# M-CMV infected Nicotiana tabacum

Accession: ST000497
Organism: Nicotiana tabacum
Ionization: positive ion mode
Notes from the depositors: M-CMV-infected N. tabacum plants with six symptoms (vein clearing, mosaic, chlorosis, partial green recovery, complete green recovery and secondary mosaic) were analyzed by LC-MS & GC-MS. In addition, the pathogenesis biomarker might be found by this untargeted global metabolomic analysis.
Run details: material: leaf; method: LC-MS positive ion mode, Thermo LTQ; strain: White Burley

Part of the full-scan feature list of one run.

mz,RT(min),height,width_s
877.9,6.21,3.4e4,17
909.8,6.21,3.1e4,7
762.4,6.21,1.8e4,5
684.1,6.21,1.3e4,6
240.0,6.21,1.2e4,9
758.3,6.21,1.1e4,3
624.5,6.22,2.9e4,5
911.8,6.22,2.7e4,7
628.5,6.22,2.1e4,9
223.5,6.22,2.1e4,3
192.1,6.22,1.9e4,16
964.8,6.22,1.2e4,3
921.4,6.22,1.2e4,2
817.8,6.22,1.1e4,6
926.7,6.22,6.7e4,4
917.5,6.22,3.8e4,5
853.8,6.22,3.8e4,13
599.7,6.22,2.7e4,4
626.5,6.22,2.4e4,5
640.5,6.22,2.3e4,7
625.6,6.22,1.9e4,7
462.1,6.22,1.6e4,3
783.7,6.22,1.6e4,8
664.5,6.22,1.6e4,8
332.3,6.22,1.4e4,11
463.3,6.22,1.3e4,4
329.9,6.22,1.2e4,4
231.3,6.22,1.2e4,9
925.9,6.23,3.4e4,4
863.8,6.23,3.2e4,15
636.5,6.23,3.1e4,8
429.5,6.23,3.0e4,3
464.1,6.23,1.4e4,3
944.6,6.23,1.3e4,10
728.6,6.23,1.2e4,7
747.7,6.24,4.6e4,3
887.8,6.24,2.9e4,11
929.9,6.24,1.1e4,4
741.8,6.25,3.5e4,4
764.5,6.25,1.8e4,8
929.3,6.25,1.3e4,6
738.6,6.25,1.1e4,4
874.7,6.25,4.4e4,10
160.4,6.25,3.3e4,10
823.7,6.25,2.5e4,16
840.6,6.25,2.1e4,6
898.7,6.25,2.0e4,7
912.7,6.25,1.4e4,4
681.7,6.25,1.2e4,5
937.9,6.26,4.4e4,5
902.7,6.26,2.6e4,5
896.6,6.26,2.0e4,7
845.6,6.26,1.5e4,15
669.3,6.26,1.4e4,7
778.1,6.26,1.3e4,7
835.3,6.26,1.3e4,4
690.2,6.26,1.3e4,5
612.5,6.26,1.2e4,3
638.6,6.27,5.2e4,4
886.8,6.27,5.0e4,11
863.1,6.27,3.3e4,4
295.4,6.27,2.4e4,6
855.3,6.27,2.3e4,12
864.6,6.27,1.9e4,10
788.7,6.27,1.5e4,8
678.6,6.27,1.4e4,5
691.3,6.27,1.3e4,3
911.3,6.27,1.3e4,5
828.6,6.27,1.3e4,7
953.7,6.27,1.2e4,6
882.2,6.28,3.0e4,5
903.4,6.28,2.9e4,3
141.0,6.28,2.3e4,4
872.3,6.28,2.2e4,4
637.6,6.28,2.2e4,5
836.5,6.28,1.8e4,4
865.9,6.28,1.7e4,3
858.6,6.28,1.6e4,2
697.7,6.28,1.5e4,2
445.3,6.28,1.3e4,4
838.6,6.28,1.3e4,9
900.1,6.28,1.2e4,2
468.2,6.28,1.2e4,2
698.4,6.28,5.4e4,2
853.0,6.28,2.7e4,5
884.5,6.28,1.1e4,5
948.7,6.28,1.1e4,5
860.6,6.30,1.4e4,2
601.4,6.31,1.2e4,4
616.3,6.31,1.2e4,4
200.1,6.31,3.2e4,37
86.3,6.31,2.8e4,4
212.3,6.31,2.2e4,2
598.8,6.31,1.4e4,4
200.9,6.33,6.3e4,12
233.2,6.34,2.2e4,10
219.1,6.34,1.4e4,25
287.0,6.34,3.4e4,16
237.0,6.34,1.2e4,12
256.2,6.34,1.2e4,15
98.9,6.35,2.4e4,27
220.0,6.35,2.1e4,15
316.2,6.35,1.3e4,5
105.1,6.36,4.4e4,8
232.1,6.36,1.7e4,28
94.1,6.37,3.0e4,20
298.0,6.37,1.3e4,9
295.9,6.38,4.0e4,16
165.0,6.40,3.3e4,33
231.2,6.40,1.7e4,7
202.0,6.40,3.8e4,30
92.1,6.40,3.2e4,6
204.1,6.41,6.2e4,28
90.1,6.41,5.3e4,22
295.1,6.41,4.2e4,8
194.0,6.41,2.8e4,28
115.1,6.41,2.5e4,30
80.2,6.42,1.9e4,12
324.3,6.42,1.2e4,16
257.1,6.42,1.2e4,14
193.2,6.43,1.7e4,25
300.1,6.44,1.2e4,17
186.1,6.45,5.8e4,21
243.9,6.45,1.5e4,5
212.9,6.46,3.0e4,8
305.1,6.46,2.3e4,40
310.0,6.46,1.2e4,17
309.0,6.49,1.3e4,20
303.4,6.54,1.8e4,8
294.0,6.56,1.2e4,19
82.9,6.57,3.3e4,25
286.3,6.63,1.5e4,9
209.9,6.67,5.6e4,32
536.1,6.67,1.2e4,23
303.5,6.75,1.5e4,9
266.1,6.78,1.1e4,33
295.1,6.84,2.6e4,18
209.2,6.86,2.2e4,29
303.4,6.90,1.3e4,3
295.2,7.32,2.3e4,10
